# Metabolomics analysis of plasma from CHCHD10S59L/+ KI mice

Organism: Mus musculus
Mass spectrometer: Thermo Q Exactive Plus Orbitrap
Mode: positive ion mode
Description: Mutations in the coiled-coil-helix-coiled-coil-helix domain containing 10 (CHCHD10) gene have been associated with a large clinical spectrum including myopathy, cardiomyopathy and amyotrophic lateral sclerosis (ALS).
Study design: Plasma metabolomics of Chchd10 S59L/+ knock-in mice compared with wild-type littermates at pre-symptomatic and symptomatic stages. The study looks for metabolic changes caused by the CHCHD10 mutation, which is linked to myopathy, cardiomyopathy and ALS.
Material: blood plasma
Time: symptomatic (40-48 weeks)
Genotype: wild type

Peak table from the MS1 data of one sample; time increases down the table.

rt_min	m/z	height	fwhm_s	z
18.09	84.045	2.8e5	18	-
18.09	102.056	1.2e6	23	-
18.09	60.045	5.5e5	10	-
18.10	74.061	4.6e5	1	1
18.10	225.132	2.9e5	28	-
18.12	74.061	4.9e5	2	-
18.12	159.077	2.6e5	20	-
18.12	276.005	3.0e5	20	-
18.15	205.082	4.1e5	29	-
18.16	134.045	2.8e5	26	-
18.18	74.061	4.9e5	4	-
18.21	132.066	3.9e5	25	-
18.21	73.029	2.5e5	1	-
18.23	83.061	2.4e5	5	-
18.23	74.061	5.0e5	3	-
18.25	60.045	5.3e5	2	-
18.25	151.626	4.5e5	4	2
18.26	114.055	4.0e5	20	-
18.26	122.060	2.7e5	5	-
18.26	73.029	2.6e5	3	-
18.28	122.097	4.4e5	17	-
18.28	60.045	5.2e5	8	-
18.29	191.103	3.6e5	23	-
18.29	263.088	2.6e5	34	-
18.30	73.029	2.4e5	2	-
18.31	74.061	5.4e5	1	-
18.32	84.045	3.7e5	14	-
18.35	74.061	5.2e5	2	-
18.35	88.040	3.6e5	40	-
18.35	73.029	2.6e5	2	-
18.40	114.092	6.3e5	45	-
18.40	132.066	4.6e5	10	-
18.40	72.082	2.9e5	7	-
18.40	178.123	2.5e5	39	-
18.41	74.061	5.5e5	5	-
18.44	113.964	3.0e5	7	-
18.44	104.108	2.7e5	2	-
18.44	184.986	2.4e5	1	-
18.45	73.029	2.7e5	8	-
18.45	132.066	5.1e5	8	-
18.45	72.082	2.9e5	4	-
18.46	74.061	5.5e5	1	-
18.48	141.959	9.4e5	3	-
18.48	182.986	8.4e5	2	1
18.48	74.061	5.6e5	2	-
18.48	159.969	4.5e5	3	-
18.50	73.029	2.8e5	2	-
18.51	74.061	5.8e5	4	-
18.51	81.071	2.9e5	33	-
18.51	126.055	2.8e5	30	-
18.53	72.082	3.2e5	16	-
18.53	73.029	2.9e5	3	-
18.56	74.061	5.3e5	1	1
18.59	122.060	3.9e5	20	-
18.59	88.040	3.6e5	13	-
18.61	84.045	4.9e5	18	-
18.61	73.029	2.7e5	3	-
18.62	73.029	2.6e5	1	-
18.66	81.071	3.3e5	8	-
18.67	84.045	4.5e5	3	-
18.68	74.061	6.1e5	5	-
18.68	132.066	5.7e5	10	-
18.72	119.091	3.0e5	2	-
18.73	178.123	2.4e5	20	-
18.74	84.045	4.9e5	5	-
18.75	74.061	6.8e5	3	-
18.76	73.029	3.1e5	6	-
18.76	72.082	3.4e5	7	-
18.79	70.066	2.8e5	11	-
18.81	73.029	3.1e5	2	-
18.82	81.071	3.5e5	7	-
18.83	73.029	3.3e5	2	-
18.84	74.061	6.4e5	5	-
18.84	132.066	6.2e5	13	-
18.85	178.123	2.4e5	9	-
18.87	73.029	3.0e5	3	-
18.90	141.959	3.5e5	9	-
18.91	72.082	3.0e5	5	-
18.92	81.071	3.9e5	8	-
18.93	73.029	3.1e5	2	-
18.95	69.046	2.5e5	4	-
